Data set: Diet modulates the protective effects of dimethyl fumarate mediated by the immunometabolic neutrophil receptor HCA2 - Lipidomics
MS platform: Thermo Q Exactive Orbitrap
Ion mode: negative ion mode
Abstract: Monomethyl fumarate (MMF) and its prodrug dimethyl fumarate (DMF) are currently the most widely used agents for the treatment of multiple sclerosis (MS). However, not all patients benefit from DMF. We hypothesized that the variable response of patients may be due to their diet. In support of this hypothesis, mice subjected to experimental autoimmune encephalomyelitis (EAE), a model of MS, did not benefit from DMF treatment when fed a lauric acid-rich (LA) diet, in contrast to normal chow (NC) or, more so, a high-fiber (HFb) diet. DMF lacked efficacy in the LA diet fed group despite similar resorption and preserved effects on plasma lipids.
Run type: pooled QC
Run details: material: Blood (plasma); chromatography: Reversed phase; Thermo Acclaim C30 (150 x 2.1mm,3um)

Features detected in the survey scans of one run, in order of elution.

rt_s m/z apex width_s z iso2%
728 1004.5877 2.8e5 16 1 -
728 926.5707 2.5e5 21 1 25
728 994.5582 1.8e5 19 1 -
728 1072.5773 1.8e5 14 1 57
728 815.6324 1.5e5 14 - -
728 674.5155 1.3e5 16 1 -
728 1062.5462 1.2e5 13 1 -
728 1142.5769 1.0e5 19 - -
728 740.6083 9.8e4 13 - -
728 1130.5348 8.2e4 13 - -
728 1140.5667 8.1e4 13 1 -
728 1118.5295 7.1e4 16 - -
728 1103.5460 7.0e4 24 - -
728 1400.5102 6.6e4 19 - -
728 1145.5533 5.7e4 19 - -
728 1005.5193 4.6e4 10 - -
728 1278.5537 4.4e4 13 - -
728 1058.5612 4.0e4 13 - -
728 1343.4818 3.8e4 13 - -
730 730.3983 1.2e5 10 - -
730 720.3699 1.1e5 10 - -
730 786.6137 1.0e5 13 1 -
730 428.0702 9.6e4 22 - -
730 521.4954 7.7e4 10 - -
730 901.5863 7.6e4 10 - -
730 905.6799 7.5e4 13 - -
730 1238.5208 5.5e4 19 - -
730 1150.5164 5.5e4 14 - -
730 871.6595 4.9e4 10 - -
730 1171.5364 4.1e4 21 - -
733 860.5460 3.0e5 13 1 -
733 928.5338 1.5e5 13 1 -
733 1093.5508 1.2e5 10 - -
733 772.6341 1.1e5 13 - -
733 818.6322 9.8e4 16 - -
733 730.5431 8.6e4 13 - -
733 1161.5368 6.2e4 10 - -
733 885.6038 5.3e4 16 - -
733 1112.4976 5.3e4 28 - -
735 957.5741 3.2e5 13 1 18
